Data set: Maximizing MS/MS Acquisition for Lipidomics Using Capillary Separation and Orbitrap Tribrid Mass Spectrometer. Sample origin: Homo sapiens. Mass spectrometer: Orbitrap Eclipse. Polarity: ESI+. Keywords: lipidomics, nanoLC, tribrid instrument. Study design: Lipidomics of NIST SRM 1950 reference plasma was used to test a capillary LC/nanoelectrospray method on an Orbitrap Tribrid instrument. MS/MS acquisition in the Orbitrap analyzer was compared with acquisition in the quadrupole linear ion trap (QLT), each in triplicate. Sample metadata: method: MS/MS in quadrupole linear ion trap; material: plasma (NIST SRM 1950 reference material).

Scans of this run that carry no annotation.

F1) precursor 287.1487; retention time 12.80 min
mz = 269.173 227.171 69.031 99.020 241.202 213.003 157.049 57.010 85.031 175.122 81.026 109.093 55.019 121.067 173.000 199.038 82.950 161.855 158.957 202.003 62.913 135.056 231.092 123.007 225.066 133.041 170.882 145.139 160.961 149.148 259.039 107.092 119.052 124.980 95.105 64.919
intensity = 100 65 64 63 37 36 33 32 28 24 23 22 22 22 21 20 20 20 19 19 19 19 18 18 18 17 16 16 16 16 15 15 15 15 15 14

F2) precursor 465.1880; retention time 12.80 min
mz = 362.006 432.101 360.958 447.205 133.058 343.225 123.158 73.065 150.014 102.024 407.381 91.026 149.010 141.068 285.246 360.243 227.946 94.996 201.965 164.964 405.212 131.061 355.233 345.876 225.017 263.070 363.308 192.956 347.227 197.012 81.051 183.161 344.062 359.876 393.115 184.124
intensity = 100 91 72 45 39 30 29 28 24 21 21 20 20 19 18 17 17 16 16 16 15 14 14 14 13 13 13 13 13 12 11 11 11 11 11 11

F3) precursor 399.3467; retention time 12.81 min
mz = 119.105 120.022 88.005 199.073 129.106 56.994 111.058 213.037 102.141 130.093 71.063 135.107 101.004 58.080 146.981
intensity = 100 59 19 9 9 6 6 6 5 4 4 4 4 4 3

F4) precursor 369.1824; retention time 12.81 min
mz = 299.027 149.030 166.973 327.019 281.008 313.163 83.072 91.022 224.988 73.051 283.096 351.203 226.954 256.864
intensity = 100 91 74 49 18 11 9 8 7 6 6 4 3 3

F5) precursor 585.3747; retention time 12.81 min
mz = 284.137 184.101 119.155 123.077 202.051 567.351 215.932 485.291 89.073 525.024 402.228 532.488 385.357 83.946 345.069 553.111 293.148 133.938 372.295 133.140 319.350 150.984 438.123 440.005 568.471 279.122 189.152 326.871 369.183 197.197 116.912 325.232 273.111 313.061 371.347 467.419
intensity = 100 80 79 61 52 44 29 29 28 26 25 21 21 21 20 16 16 16 16 15 15 14 14 14 13 13 13 12 12 12 12 11 11 11 10 10

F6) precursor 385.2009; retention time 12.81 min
mz = 119.043 120.053 226.038 225.031 240.027 222.104 299.985 221.042 149.022 91.035 74.058 313.138 167.034 238.997 72.988 150.057 369.001 296.202 92.049 99.025 167.931 228.100 226.891 299.181 327.020 227.246
intensity = 100 70 42 40 23 14 14 12 12 12 10 10 10 9 8 7 7 5 5 5 5 5 5 5 3 3

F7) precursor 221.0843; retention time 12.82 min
mz = 149.001 91.054 72.965 104.979 205.102 93.034 177.080 95.051 145.043 209.078 56.957 75.004 167.062 109.119 121.081 107.123 195.035 123.142 163.106 181.029
intensity = 100 17 16 9 8 8 7 7 7 6 6 6 6 4 4 4 4 3 3 3

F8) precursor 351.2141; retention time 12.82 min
mz = 100.988 123.152 133.089 219.221 202.058 193.045 102.046 121.069 143.149 284.815 333.076 56.905 172.186 80.968 184.072 302.228 171.056 109.054 228.167 308.960 159.139 137.064 181.145 210.118 119.003 234.168 284.091 97.015 232.975 145.009 293.089 134.023 85.053 149.018 153.170 83.012
intensity = 100 96 86 85 72 66 63 41 41 38 35 32 30 29 27 27 24 22 21 20 20 20 20 19 18 18 18 17 17 17 17 17 17 17 16 16

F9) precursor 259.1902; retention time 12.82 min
mz = 111.001 129.063 175.120 173.208 132.954 241.252 161.103 213.075 71.061 109.026 149.122 54.945 240.872 158.882 157.052 199.236 105.090 184.893 69.060 203.168 231.139 171.125 201.137 123.073 143.081 189.134 177.095 83.067 135.084 99.054 198.901 130.979 164.940 145.057 93.020 167.080
intensity = 100 93 77 65 58 58 49 47 46 45 44 40 37 33 33 28 27 27 27 27 27 26 26 25 24 22 22 21 21 21 19 19 18 17 16 16

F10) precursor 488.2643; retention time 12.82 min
mz = 119.073 120.086 102.122 75.107 134.955 471.197 418.854 132.999 400.944 147.014 123.102 121.132 175.167 416.200 184.807 68.940 399.472 395.106 78.991 136.013 201.091 415.170 389.294 326.288 428.246 316.966 91.090 280.953 472.133 337.091 83.932 335.069 287.902 325.263 124.132
intensity = 100 51 21 20 18 15 13 10 9 7 6 6 5 5 5 5 5 4 4 4 4 4 4 4 4 4 4 4 3 3 3 3 3 3 3

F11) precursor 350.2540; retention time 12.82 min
mz = 171.081 133.100 143.069 209.221 98.934 216.137 142.089 73.916 202.067 81.053 57.018 113.090 123.103 148.072 177.092 184.119 147.037 135.137 104.882 240.059 114.995 120.952 69.039 332.132 109.015 262.046 227.011 324.272 250.218 341.254 155.067 263.123 158.985 72.902 101.992 56.027
intensity = 100 46 41 23 20 18 14 14 14 13 13 13 12 11 10 10 9 9 9 9 8 8 8 7 7 6 6 6 6 6 5 5 5 5 4 4

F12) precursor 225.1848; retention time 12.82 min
mz = 54.899 105.024 79.027 147.008 95.044 56.968 68.988 197.105 123.070 109.101 99.110
intensity = 100 51 15 9 9 8 5 5 5 3 3
